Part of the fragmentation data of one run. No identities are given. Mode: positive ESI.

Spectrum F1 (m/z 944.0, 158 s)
187.1 8
303.1 7
307.8 7
615.3 5
689.9 5
739.5 5
820.6 6
943.8 6
944.0 100

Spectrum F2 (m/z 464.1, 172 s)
154.9 5
160.1 5
163.9 6
179.1 9
191.0 5
198.1 5
211.9 6
218.1 4
255.1 5
303.2 5
306.2 13
307.2 5
314.2 7
328.6 5
380.9 5
385.2 6
390.1 5
413.1 5
414.3 5
446.2 6
464.1 100
464.2 5

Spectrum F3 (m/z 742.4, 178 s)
234.0 5
348.4 4
365.2 7
408.9 5
422.3 5
423.5 6
466.3 5
467.3 8
483.2 6
484.3 7
485.3 5
512.3 7
516.8 6
538.2 5
548.8 4
567.3 4
580.3 18
581.3 6
598.4 50
599.4 23
600.4 14
742.4 100

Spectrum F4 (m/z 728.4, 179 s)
158.1 8
159.0 7
215.0 9
236.1 8
309.2 7
309.9 6
351.1 7
369.2 7
378.9 6
422.2 8
424.2 8
438.3 6
456.3 12
459.9 7
542.7 7
553.3 10
568.3 7
570.3 18
571.3 9
710.4 15
725.4 7
728.4 100

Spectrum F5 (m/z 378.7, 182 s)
53.4 6
98.1 7
108.0 6
115.0 5
115.1 7
116.1 6
158.1 21
158.7 5
191.9 5
195.1 6
207.1 7
209.7 6
235.7 7
237.1 5
289.2 5
326.2 5
343.2 6
351.8 5
359.0 6
377.2 5
378.7 6
378.7 100

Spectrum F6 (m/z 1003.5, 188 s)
555.9 5
738.4 100
739.4 41
740.4 17
741.4 7

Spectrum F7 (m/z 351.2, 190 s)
139.2 3
215.0 3
222.1 4
260.4 4
266.1 12
277.2 4
278.1 4
279.1 4
280.1 14
281.1 8
282.1 4
294.1 13
306.1 5
308.2 4
309.2 4
321.2 5
322.2 6
338.7 3
349.2 6
351.1 3
351.2 100
351.4 3

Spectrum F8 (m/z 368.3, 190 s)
93.2 8
122.8 8
137.0 8
156.9 6
190.6 7
228.1 6
237.9 8
255.1 6
256.1 6
259.0 6
281.2 7
295.2 6
297.2 100
298.2 25
300.1 7
300.2 6
318.1 6
323.2 16
347.4 7
363.2 6
368.2 7
368.2 61

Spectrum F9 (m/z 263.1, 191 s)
78.2 11
78.8 9
105.0 14
121.8 10
135.1 10
139.0 11
146.0 9
157.1 15
159.0 11
167.0 12
175.1 10
182.5 17
190.3 10
190.6 9
191.0 45
192.0 46
196.2 11
212.9 9
223.0 11
234.1 100
247.1 10
263.1 74

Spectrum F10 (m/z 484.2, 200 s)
75.6 7
107.7 6
117.1 8
128.1 6
135.0 7
140.1 7
162.3 7
193.0 8
195.0 10
197.7 10
216.1 7
233.2 7
235.4 7
256.1 8
262.2 34
263.2 15
372.0 8
375.5 9
401.4 9
484.0 6
484.2 100
484.3 12

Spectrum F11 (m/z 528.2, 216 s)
65.9 4
159.0 4
172.1 4
190.0 4
235.1 4
277.1 4
277.2 4
278.1 5
285.1 4
286.1 5
290.1 5
311.1 4
329.1 4
337.2 4
354.7 4
371.2 4
399.7 4
414.2 14
438.7 5
487.4 4
489.0 4
528.2 100

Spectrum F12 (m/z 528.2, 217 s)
121.0 1
196.1 1
224.2 1
277.8 1
286.1 2
294.7 1
320.2 1
329.1 1
372.9 1
378.7 1
397.2 1
398.2 1
398.2 1
405.4 1
414.2 7
415.2 3
440.2 1
468.9 1
525.7 1
525.7 1
528.2 100
528.4 1

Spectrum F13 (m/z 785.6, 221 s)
103.5 5
137.1 8
149.1 7
161.1 9
162.1 6
163.1 8
169.9 7
175.2 8
179.1 5
181.1 8
195.1 12
216.2 7
229.2 10
243.2 7
277.2 5
339.3 7
357.3 100
358.3 42
359.3 6
375.3 21
376.3 9
528.2 7

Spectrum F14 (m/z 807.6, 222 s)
267.5 6
301.1 6
315.0 8
341.2 7
357.3 5
357.3 6
358.3 7
415.3 100
416.3 22
417.3 6
419.2 7
419.3 6
433.3 15
528.2 6
530.2 7
542.3 6
611.4 8
611.9 6
612.4 6
693.3 7
713.4 6
759.1 7

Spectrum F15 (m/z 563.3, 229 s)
51.5 5
63.1 5
129.3 5
130.9 5
133.3 5
158.4 6
190.2 6
210.0 5
251.3 6
285.3 5
292.1 5
293.0 5
293.2 100
293.2 6
294.2 14
311.2 41
312.2 8
313.2 6
362.9 6
403.2 6
415.2 5
527.5 6

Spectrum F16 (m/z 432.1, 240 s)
108.0 3
124.3 3
133.1 3
147.0 3
159.0 5
163.6 3
178.9 3
190.2 3
203.7 3
206.6 3
219.5 3
238.1 16
256.1 3
295.1 9
295.2 4
312.1 3
323.1 3
325.2 3
394.4 3
397.2 3
412.6 3
432.1 100

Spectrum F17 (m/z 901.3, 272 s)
136.0 9
180.0 8
210.1 9
276.1 9
299.2 8
352.1 16
353.1 8
378.1 9
380.1 8
394.1 10
394.1 100
394.7 8
395.1 49
395.3 10
396.1 7
412.1 20
416.9 9
530.1 65
531.1 13
533.5 8
765.3 8
897.3 8

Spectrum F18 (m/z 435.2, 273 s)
131.9 7
170.6 5
186.2 7
188.1 7
219.1 7
230.0 7
273.9 7
293.1 5
299.5 6
338.2 6
363.4 8
378.1 8
394.1 100
395.1 28
396.1 12
397.1 8
400.1 6
400.6 7
409.1 8
412.1 8
412.1 9
433.3 6

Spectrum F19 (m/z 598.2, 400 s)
159.0 2
159.1 3
162.1 3
163.0 3
193.0 2
210.6 2
225.9 2
254.6 2
265.2 3
297.1 2
312.1 2
329.0 2
340.1 27
341.1 4
342.1 4
445.2 3
466.1 2
483.6 2
486.1 8
487.1 5
539.2 3
598.2 100

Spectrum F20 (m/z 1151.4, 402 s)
159.1 6
293.1 18
311.1 6
318.1 10
319.1 10
337.1 53
338.1 14
355.1 100
356.1 21
405.2 10
406.2 6
423.2 37
424.2 14
464.2 62
465.2 17
466.2 5
508.2 33
509.2 12
576.2 84
577.2 38
578.2 6

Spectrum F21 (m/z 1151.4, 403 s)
293.1 20
294.1 5
311.1 7
318.1 4
319.1 7
321.1 4
337.1 69
338.1 10
355.1 100
356.1 20
405.2 13
406.2 5
423.2 31
424.2 15
464.2 53
465.2 18
508.2 37
509.2 9
576.2 85
577.2 25
578.2 11

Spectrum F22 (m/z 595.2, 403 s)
319.1 7
337.1 6
340.1 100
341.1 11
355.1 18
423.2 6
445.2 7
464.2 8
486.1 23
487.2 6
539.2 4

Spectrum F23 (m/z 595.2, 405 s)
232.4 5
291.6 6
309.1 7
309.1 7
312.1 5
319.1 6
321.1 5
337.1 13
340.1 100
341.1 24
355.1 25
405.2 6
423.2 6
445.2 8
464.2 9
465.2 7
486.1 46
487.1 13
539.2 10
540.2 7
595.4 11
595.5 5

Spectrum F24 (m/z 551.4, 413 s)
116.0 5
163.0 6
188.3 6
195.1 6
200.1 5
217.1 6
227.1 6
232.6 5
288.9 5
303.1 5
306.1 5
414.9 6
426.6 5
427.9 5
430.8 5
465.2 8
488.5 6
512.0 7
520.0 6
530.0 7
549.3 5
551.4 100

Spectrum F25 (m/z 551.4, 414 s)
108.0 6
156.1 8
186.1 6
199.3 5
200.1 5
242.9 7
243.1 7
246.1 5
251.1 5
273.2 5
288.2 6
309.9 6
331.2 5
403.8 5
426.3 6
471.7 5
489.8 5
499.8 5
529.0 7
531.4 5
537.0 6
551.4 100

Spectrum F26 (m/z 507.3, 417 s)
85.9 4
132.6 4
141.1 6
143.3 4
155.1 5
171.1 5
172.1 4
244.1 4
283.1 6
288.9 4
347.8 5
353.8 5
395.2 5
411.6 6
412.9 5
413.3 5
421.2 5
444.2 4
462.8 4
469.0 4
505.4 5
507.3 100

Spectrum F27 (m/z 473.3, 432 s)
109.3 9
123.2 7
140.1 9
149.0 8
166.2 8
173.0 8
218.0 8
251.1 7
252.9 7
291.9 8
311.2 7
316.7 8
354.2 8
385.2 7
387.4 8
420.5 7
431.1 8
470.4 7
471.3 5
473.3 100

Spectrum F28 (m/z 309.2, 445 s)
51.7 3
72.6 4
89.2 5
104.7 4
130.1 4
132.8 5
160.3 4
164.2 4
205.7 4
207.1 4
211.2 3
221.2 5
227.0 5
235.0 3
243.9 4
254.7 4
275.7 5
289.2 4
290.4 5
307.2 4
309.1 14
309.2 100

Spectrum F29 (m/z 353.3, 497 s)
82.4 5
83.0 6
97.0 5
114.1 5
205.1 5
206.9 5
222.9 6
235.2 5
243.9 4
261.4 5
281.1 6
295.2 6
300.1 5
310.2 7
311.5 6
313.3 5
317.7 5
320.3 5
331.3 7
349.3 6
351.4 5
353.3 100

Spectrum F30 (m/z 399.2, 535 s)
129.0 8
133.0 8
197.1 9
217.9 7
236.9 8
239.2 8
243.1 8
259.3 11
263.1 10
286.1 10
301.1 8
318.1 11
333.2 12
340.0 10
346.6 11
349.0 7
364.3 7
370.2 9
397.3 8
399.2 100

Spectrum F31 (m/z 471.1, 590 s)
66.5 7
81.3 7
116.1 7
163.3 8
172.1 15
174.1 7
201.0 9
213.1 6
235.1 7
264.6 6
269.0 6
276.0 6
305.1 11
357.9 7
392.0 6
395.2 8
405.2 6
425.1 8
468.4 7
469.2 9
471.1 100
471.3 14

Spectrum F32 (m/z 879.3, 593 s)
56.4 7
89.3 6
103.6 5
153.2 5
159.0 6
172.1 9
226.9 10
258.3 6
298.9 5
447.9 5
463.1 6
471.1 100
471.2 6
472.1 31
472.2 8
473.1 49
473.3 6
474.1 14
606.8 8
677.4 6
729.8 6
809.5 6

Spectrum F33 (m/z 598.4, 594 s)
133.1 9
177.1 6
205.1 6
213.1 5
226.9 8
260.9 5
319.2 6
472.2 5
491.8 5
526.3 6
531.9 5
534.8 5
566.3 5
568.4 5
587.4 7
587.9 6
588.4 5
595.9 6
596.3 5
596.4 8
598.4 100
598.7 5

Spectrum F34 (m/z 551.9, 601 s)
136.9 61
159.0 100
205.9 76
275.1 92
279.0 80
294.9 89
417.2 79
504.4 92
533.8 55
548.8 73
550.3 56
551.6 71
551.9 91
552.3 71

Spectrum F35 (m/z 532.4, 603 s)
188.1 9
227.0 13
232.1 9
254.6 7
261.2 8
276.1 10
283.7 7
287.9 8
329.2 13
395.2 7
395.7 8
399.3 7
401.1 7
456.5 10
484.3 7
491.4 7
521.4 11
521.9 7
529.9 8
530.4 8
532.4 100
532.7 8

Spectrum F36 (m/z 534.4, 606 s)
157.0 6
226.9 6
308.5 9
323.2 7
397.2 7
465.2 5
474.2 7
476.9 7
490.4 26
491.4 27
492.4 13
493.4 7
494.2 8
501.3 8
513.2 7
528.5 7
532.4 31
532.9 29
534.4 100

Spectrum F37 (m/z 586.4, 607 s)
182.1 13
474.4 14
475.4 8
518.4 100
519.4 33
520.4 5

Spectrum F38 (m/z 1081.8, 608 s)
104.8 4
135.5 4
169.0 4
182.1 24
207.9 5
432.8 5
465.8 5
474.3 5
474.4 52
475.4 15
476.4 11
499.3 4
518.4 100
519.4 33
520.4 9
540.4 4
583.9 7
586.4 50
587.4 29
588.4 5
1013.8 4

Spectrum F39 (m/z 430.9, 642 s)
69.5 6
105.4 6
120.4 6
124.0 7
132.9 8
150.3 6
151.8 7
153.2 6
159.0 22
160.0 8
161.0 6
164.9 7
222.4 6
227.0 100
294.9 15
296.9 7
311.3 8
428.2 6
429.3 12
430.8 6
431.1 6
431.3 6

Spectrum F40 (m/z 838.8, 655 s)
103.3 8
159.0 29
199.9 9
214.0 11
227.0 100
236.1 10
248.0 9
285.0 12
294.9 20
362.9 31
430.9 10
473.8 8
481.2 10
493.9 16
498.9 22
557.4 10
566.9 16
567.9 9
635.9 12
702.9 20
770.9 10
838.5 10

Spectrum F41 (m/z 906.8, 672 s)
90.2 10
133.6 7
135.0 12
159.0 12
161.0 9
188.8 8
227.0 100
228.0 8
252.8 8
294.9 17
299.2 10
362.9 18
429.1 8
430.9 26
498.9 17
505.9 8
566.9 21
634.9 24
702.9 17
770.8 13
771.9 12
905.2 8

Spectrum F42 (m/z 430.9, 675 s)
49.1 5
54.4 5
63.0 6
80.5 6
101.8 7
104.9 7
113.5 6
137.9 6
146.7 5
158.9 6
159.0 44
226.9 6
227.0 100
228.1 5
249.2 6
277.5 6
294.9 13
311.3 6
329.3 6
399.8 7
428.3 15
429.3 11

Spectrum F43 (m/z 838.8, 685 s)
105.6 7
159.0 20
180.0 7
203.2 7
214.1 8
227.0 100
237.2 9
294.9 10
298.9 7
320.9 7
362.9 18
430.9 20
431.9 12
434.9 7
498.9 24
541.0 7
566.9 16
634.9 18
702.9 14
703.9 10
770.8 15
838.6 10

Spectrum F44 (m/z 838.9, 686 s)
102.4 10
159.0 10
210.3 9
227.0 100
274.2 7
294.9 14
311.9 7
362.9 28
405.4 10
430.9 22
436.0 8
438.2 7
479.1 7
498.9 26
543.5 7
566.9 37
567.9 7
634.9 11
702.9 13
704.9 7
770.9 9
771.9 7

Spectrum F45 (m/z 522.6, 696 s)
67.8 7
81.6 8
134.8 11
145.0 9
184.9 8
206.6 10
227.0 17
270.3 13
271.0 7
365.2 6
385.2 12
386.8 9
452.3 7
456.3 7
457.3 7
489.3 10
505.3 7
519.8 9
520.6 7
520.8 8
522.4 7
522.6 100

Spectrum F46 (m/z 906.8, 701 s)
103.2 6
159.0 25
218.9 6
227.0 100
227.9 11
269.0 6
271.0 13
290.7 7
294.9 20
362.9 29
381.1 7
427.4 8
430.9 29
498.9 23
566.9 22
634.9 15
702.9 23
770.9 14
843.3 7
904.6 7
906.6 16
906.8 8

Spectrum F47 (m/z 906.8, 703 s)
110.7 8
120.9 9
145.2 8
159.0 26
227.0 100
228.0 7
293.0 8
294.9 14
362.9 21
430.9 19
437.9 8
465.2 8
498.9 28
560.8 9
566.9 44
634.9 23
635.9 11
702.9 19
770.9 18
838.8 12
904.6 9
906.6 10

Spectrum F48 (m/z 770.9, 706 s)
69.5 9
156.2 11
159.0 34
161.0 8
205.5 9
227.0 100
294.9 20
311.3 10
341.0 9
362.9 16
363.9 9
430.9 47
437.2 13
461.3 9
498.9 30
566.9 42
573.1 9
634.9 9
702.9 10
767.7 9
768.8 9
770.6 13

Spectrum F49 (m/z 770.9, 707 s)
83.3 10
147.7 8
151.2 10
159.0 46
160.0 9
218.6 11
227.0 100
228.0 10
263.1 7
295.0 14
358.8 10
362.9 24
425.1 8
430.9 35
431.0 11
498.9 46
558.0 9
566.9 18
567.0 9
586.9 9
634.9 20
698.9 9

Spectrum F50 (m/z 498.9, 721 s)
51.1 8
54.5 9
71.6 7
94.9 7
113.1 7
114.1 7
119.9 7
135.3 10
158.8 9
159.0 23
196.1 7
226.5 6
226.9 9
227.0 100
245.0 9
294.9 19
319.0 8
362.9 39
457.3 7
496.6 7
496.8 9
497.3 8

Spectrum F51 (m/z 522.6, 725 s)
72.2 5
139.1 5
159.0 9
180.1 4
227.0 12
244.2 5
250.2 5
270.3 7
298.3 5
301.1 5
320.9 4
330.8 6
385.0 5
385.2 5
412.1 4
412.9 5
415.9 5
489.3 5
519.8 10
522.3 7
522.6 100
522.8 5

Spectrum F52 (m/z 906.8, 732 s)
83.4 7
127.0 7
156.2 8
159.0 25
227.0 100
294.0 8
294.9 12
298.9 8
362.9 41
402.3 11
430.9 25
498.9 28
499.9 10
566.9 20
634.9 26
702.9 21
702.9 7
770.8 22
770.9 9
838.9 8
838.9 9
906.6 9

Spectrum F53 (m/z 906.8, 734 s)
159.0 17
227.0 100
228.0 10
242.9 12
294.9 17
362.9 51
430.9 42
431.9 17
498.9 19
566.9 39
567.9 9
631.8 9
633.9 9
634.9 32
635.9 9
702.9 29
770.8 23
771.9 9
838.8 20
903.1 9
906.6 17
906.8 16

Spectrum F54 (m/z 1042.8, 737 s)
159.0 9
171.9 11
175.8 10
179.0 9
227.0 100
243.9 11
271.0 9
294.9 36
362.9 43
408.0 9
430.9 31
431.9 9
485.3 11
489.1 9
634.9 13
666.0 9
702.9 11
770.8 32
838.8 15
906.8 19
1042.8 16
1043.0 10

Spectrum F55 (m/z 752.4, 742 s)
77.9 9
171.5 9
227.0 13
228.0 12
332.1 9
387.2 9
392.9 9
397.2 9
413.1 9
465.2 16
479.9 9
563.0 9
570.9 9
616.5 9
648.7 9
693.3 14
696.4 11
709.4 100
710.4 96
711.4 75
712.4 37
713.4 10

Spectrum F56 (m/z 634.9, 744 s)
107.9 9
136.6 8
151.2 8
159.0 53
164.1 9
214.8 8
218.2 9
227.0 100
228.0 17
233.7 8
294.9 15
311.3 9
315.2 9
362.9 66
430.9 32
431.9 12
464.9 8
498.9 42
499.9 8
501.8 9
599.2 9
632.1 8

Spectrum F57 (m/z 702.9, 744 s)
53.4 8
78.9 11
137.7 8
150.5 8
159.0 85
160.0 7
176.1 8
227.0 100
228.0 13
229.0 8
294.9 34
320.2 8
362.9 33
377.3 8
430.9 64
498.9 35
500.9 9
566.9 26
697.0 8
702.5 12
702.9 8
703.3 9

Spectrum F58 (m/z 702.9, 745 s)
100.2 9
117.1 10
136.5 9
139.3 8
159.0 53
177.0 10
184.3 8
189.3 9
227.0 100
294.9 16
295.0 8
362.9 69
408.2 8
430.6 8
430.9 69
431.9 14
432.9 13
498.9 21
566.9 22
635.9 9
683.1 10
702.9 10

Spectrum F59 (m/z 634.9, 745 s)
77.6 6
78.7 7
91.0 5
156.2 6
159.0 60
211.0 7
227.0 100
294.9 23
295.0 7
297.0 7
309.3 6
311.3 6
362.9 31
363.0 8
430.9 36
432.9 6
466.3 7
495.3 7
498.9 7
499.9 10
566.9 8
631.5 8

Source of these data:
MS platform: maXis
Preparation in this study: Compounds in DMSO at 10 mM, pooled from plate wells, analysed by LC-MS/MS on a maXis qTOF.
Sample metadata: run type: standard; extract: DMSO; material: pooled drug library compounds in DMSO
Study: FDA(Selleckchemicals) NIHcollectionIandII
Accession: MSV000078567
